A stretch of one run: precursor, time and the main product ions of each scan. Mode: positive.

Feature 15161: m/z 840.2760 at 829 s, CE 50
110.0712 <100> 129.1021 <25> 120.0815 <22> 177.1535 <16>

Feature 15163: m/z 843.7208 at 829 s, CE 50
400.1605 <100> 667.0809 <72>

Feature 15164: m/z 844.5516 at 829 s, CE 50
110.0711 <100> 120.0805 <34> 129.1024 <24> 599.0788 <14>

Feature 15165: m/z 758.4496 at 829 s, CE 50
84.0805 <100> 110.0714 <75> 623.2629 <51> 131.8866 <40> 132.0395 <38>

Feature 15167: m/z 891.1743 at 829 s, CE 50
654.3607 <100> 767.4507 <67> 807.4213 <55> 768.4462 <47> 749.4396 <43> 726.3715 <43>
779.4054 <42> 693.3854 <42> 517.6669 <40> 772.9341 <38> 554.3231 <33>

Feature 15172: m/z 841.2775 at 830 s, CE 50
654.3578 <100> 767.4544 <80> 772.4278 <53> 820.4873 <44> 467.1837 <41> 693.8937 <39>
825.9349 <37> 621.3479 <36> 497.2140 <32>

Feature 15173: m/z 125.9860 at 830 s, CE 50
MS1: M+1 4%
108.0446 <100> 84.9596 <47> 44.8611 <34> 59.1086 <34> 64.2300 <32> 80.2666 <32>
40.4517 <29>

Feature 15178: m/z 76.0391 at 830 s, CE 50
76.0394 <100> 57.9622 <53> 48.1824 <48>

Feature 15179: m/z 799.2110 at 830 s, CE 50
3080.9812 <100> 1777.3228 <94> 5770.9214 <91>

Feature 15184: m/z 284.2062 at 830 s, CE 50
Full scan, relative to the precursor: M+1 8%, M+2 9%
52.3316 <100> 87.8369 <96> 57.9404 <89>

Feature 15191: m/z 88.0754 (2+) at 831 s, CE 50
88.0755 <100> 70.0650 <54> 43.0178 <26> 71.0492 <10> 53.4152 <8> 119.9088 <8>
44.8889 <8>

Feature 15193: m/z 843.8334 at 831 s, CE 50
487.9719 <100> 584.1536 <84> 642.3480 <79> 822.8323 <79> 797.3586 <78> 454.3032 <76>
541.8876 <76> 609.4546 <75> 673.4366 <75> 466.4700 <75> 823.2178 <74> 465.9544 <73>
779.2416 <70> 769.3896 <70>

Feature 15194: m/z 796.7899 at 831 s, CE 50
654.3591 <100> 467.3292 <78> 607.3463 <78> 581.5939 <68>

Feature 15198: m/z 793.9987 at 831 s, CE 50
228.4226 <100> 95.6612 <84> 195.8692 <79> 124.7570 <76> 102.4375 <76>

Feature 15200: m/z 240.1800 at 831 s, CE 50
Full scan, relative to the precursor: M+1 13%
228.4313 <100> 65.6835 <91> 56.6880 <85> 164.1275 <81>

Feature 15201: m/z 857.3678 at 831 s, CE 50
607.9213 <100>

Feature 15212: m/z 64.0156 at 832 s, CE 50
60.5803 <100> 62.5111 <96>

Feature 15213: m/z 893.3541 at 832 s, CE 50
429.8630 <100> 699.7147 <94>

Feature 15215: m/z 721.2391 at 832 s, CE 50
446.6894 <100> 611.1288 <90> 528.1093 <86> 428.3890 <84> 429.6884 <84> 430.0412 <81>
557.5667 <81> 660.3037 <80> 573.4240 <76> 667.8978 <76> 426.6096 <73> 521.0010 <72>
587.9913 <72> 522.4493 <69>

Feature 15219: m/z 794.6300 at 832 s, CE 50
700.1570 <100> 458.4583 <98> 339.3134 <89> 109.0329 <86> 306.1194 <77>

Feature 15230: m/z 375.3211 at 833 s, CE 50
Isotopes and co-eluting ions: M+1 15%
233.6583 <100> 59.3796 <97> 219.2191 <94> 54.2268 <93> 78.8029 <93>

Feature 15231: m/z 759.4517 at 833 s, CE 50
415.5197 <100> 569.2443 <97> 655.9117 <95> 454.7735 <95> 422.5194 <88> 591.6339 <86>
570.3705 <86> 408.7679 <84> 707.9995 <83> 657.2097 <81> 484.7526 <80> 476.0612 <76>
574.4665 <75> 634.1910 <74>

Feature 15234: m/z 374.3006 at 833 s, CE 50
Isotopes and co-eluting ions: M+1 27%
152.8588 <100> 54.4034 <97> 98.1073 <93> 120.7821 <87>

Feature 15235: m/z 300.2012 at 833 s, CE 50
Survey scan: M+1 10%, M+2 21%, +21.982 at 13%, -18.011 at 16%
228.4215 <100> 277.5955 <80> 86.8968 <73> 60.4606 <68> 161.3908 <68> 228.2543 <66>
90.1561 <65>

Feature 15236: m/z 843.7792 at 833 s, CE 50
448.1595 <100> 438.6398 <99> 449.8062 <99> 481.5829 <94>

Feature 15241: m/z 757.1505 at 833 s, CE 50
757.3713 <100> 1098.3920 <79> 834.0300 <77>

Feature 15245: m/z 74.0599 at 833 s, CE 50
46.0650 <100> 74.0602 <8>

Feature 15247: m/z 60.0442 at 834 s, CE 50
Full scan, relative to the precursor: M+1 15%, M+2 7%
60.0443 <100> 43.0178 <37> 42.0337 <3>

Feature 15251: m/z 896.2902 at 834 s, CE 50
2590.7371 <100> 2007.4601 <97> 927.4848 <93>

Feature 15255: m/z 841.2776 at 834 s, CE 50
767.4434 <100> 654.3576 <73> 467.1900 <43> 789.7542 <38> 636.8452 <37> 553.3162 <34>
637.3387 <31> 445.2096 <30> 680.3490 <27> 446.2044 <26> 524.2406 <25> 527.7956 <25>
642.3391 <24> 726.3942 <23>

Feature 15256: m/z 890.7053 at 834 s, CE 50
767.4443 <100> 654.3638 <92> 553.3130 <55> 749.4440 <44> 867.5079 <35> 884.4606 <34>
866.5153 <34> 655.3680 <33> 400.1613 <31> 772.4338 <30> 768.4329 <30> 524.2506 <28>
637.3303 <26> 467.1835 <26>

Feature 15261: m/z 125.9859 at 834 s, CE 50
108.0445 <100> 84.9597 <31> 83.1037 <31> 62.0756 <26> 57.9615 <24>

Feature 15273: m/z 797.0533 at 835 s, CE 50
654.3521 <100> 656.8674 <84> 655.3643 <84> 553.3047 <75> 445.2016 <74> 467.1854 <68>
484.2841 <68> 605.3417 <58>

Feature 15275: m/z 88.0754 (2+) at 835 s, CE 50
88.0756 <100> 70.0650 <60> 43.0178 <16> 50.6718 <10> 125.9370 <10> 54.9417 <10>
45.9293 <9>

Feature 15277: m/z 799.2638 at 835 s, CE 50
766.7722 <100>

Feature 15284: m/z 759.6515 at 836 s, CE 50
2745.6982 <100> 1338.5417 <83> 1992.3428 <80> 916.7939 <77>

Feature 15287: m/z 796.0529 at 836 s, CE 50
110.0709 <100> 86.0959 <89> 84.0803 <83> 305.9865 <70> 245.8874 <69> 720.4874 <67>
112.9751 <65> 99.1213 <65> 247.7906 <62> 111.0344 <61>

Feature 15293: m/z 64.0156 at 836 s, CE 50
50.6901 <100> 55.3785 <99> 51.4633 <91>

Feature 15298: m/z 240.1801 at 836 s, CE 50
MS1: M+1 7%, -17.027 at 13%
186.4696 <100> 99.3349 <92> 65.7810 <91> 161.6154 <91> 124.2307 <88> 73.4610 <83>
81.2648 <81> 122.4403 <79>

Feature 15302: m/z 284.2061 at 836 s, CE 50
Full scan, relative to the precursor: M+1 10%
279.6908 <100> 180.6113 <95> 71.4680 <93>

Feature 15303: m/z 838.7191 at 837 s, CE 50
5337.1538 <100> 1101.8776 <87>

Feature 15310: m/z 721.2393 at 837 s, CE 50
678.7238 <100> 458.5818 <75>

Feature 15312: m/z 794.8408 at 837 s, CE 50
228.4314 <100> 397.3973 <54> 120.9210 <50> 335.2623 <50>

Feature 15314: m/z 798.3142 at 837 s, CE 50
713.9006 <100> 543.5504 <78> 697.3397 <76>

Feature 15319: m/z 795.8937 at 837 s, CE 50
84.0806 <100> 110.0709 <83> 316.1784 <83> 658.4420 <77> 85.9299 <76>

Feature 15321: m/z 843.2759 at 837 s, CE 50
456.2038 <100> 484.2990 <97>

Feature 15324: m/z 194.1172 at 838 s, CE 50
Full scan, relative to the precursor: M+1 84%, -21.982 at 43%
135.0441 <100> 194.1171 <49> 58.0653 <37> 107.0491 <19> 154.0223 <9>

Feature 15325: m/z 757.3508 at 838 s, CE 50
773.4609 <100> 1197.5962 <73> 2293.2363 <71>

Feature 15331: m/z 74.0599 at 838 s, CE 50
46.0651 <100> 74.0602 <8>

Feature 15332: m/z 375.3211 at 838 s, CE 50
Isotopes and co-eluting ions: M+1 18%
283.9005 <100> 110.3759 <92> 60.3638 <88> 115.3764 <86> 94.6903 <84> 162.4740 <84>
79.0724 <82> 50.5996 <79>

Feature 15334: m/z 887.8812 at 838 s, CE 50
110.0709 <100> 708.0308 <80> 104.6232 <59>

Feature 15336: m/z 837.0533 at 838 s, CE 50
517.9783 <100> 113.8584 <99> 101.3872 <96>

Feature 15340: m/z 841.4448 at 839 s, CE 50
767.4452 <100> 654.3590 <93> 820.4858 <60> 538.2266 <49> 553.3118 <47> 772.4210 <40>
497.2102 <39> 467.1883 <39> 768.4593 <39> 720.3862 <35> 607.3630 <31> 693.3749 <31>
664.0314 <30> 590.3375 <30>

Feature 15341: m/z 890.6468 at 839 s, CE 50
654.3600 <100> 767.4432 <79> 768.4468 <55> 866.5056 <52> 772.4205 <50> 773.4083 <49>
656.3640 <44> 484.2878 <38> 791.4227 <37> 655.3607 <36> 656.8691 <34> 524.2463 <29>

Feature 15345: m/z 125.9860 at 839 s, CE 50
108.0448 <100> 84.9598 <43> 88.2602 <29>

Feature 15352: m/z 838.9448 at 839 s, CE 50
129.1019 <100> 110.0711 <91> 110.9092 <69> 386.7044 <55>

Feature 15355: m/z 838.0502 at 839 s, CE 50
244.3945 <100> 653.2780 <82> 94.7567 <73>

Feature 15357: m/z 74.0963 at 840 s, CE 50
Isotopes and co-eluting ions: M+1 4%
74.0964 <100> 46.0651 <11>

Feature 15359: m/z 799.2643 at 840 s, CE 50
760.4127 <100> 660.0882 <87>

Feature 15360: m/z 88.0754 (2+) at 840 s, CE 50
88.0756 <100> 70.0652 <45> 43.0179 <15> 43.0544 <9> 150.9410 <8> 78.6789 <8>
41.1733 <8> 82.1959 <7> 55.8073 <7> 62.8476 <7> 42.4127 <7>

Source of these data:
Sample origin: Homo sapiens (uninfected)
Mass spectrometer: Thermo Orbitrap Exploris 240
Time: 8 h
Health: uninfected
Dose: 41 µM
Material: red blood cells
This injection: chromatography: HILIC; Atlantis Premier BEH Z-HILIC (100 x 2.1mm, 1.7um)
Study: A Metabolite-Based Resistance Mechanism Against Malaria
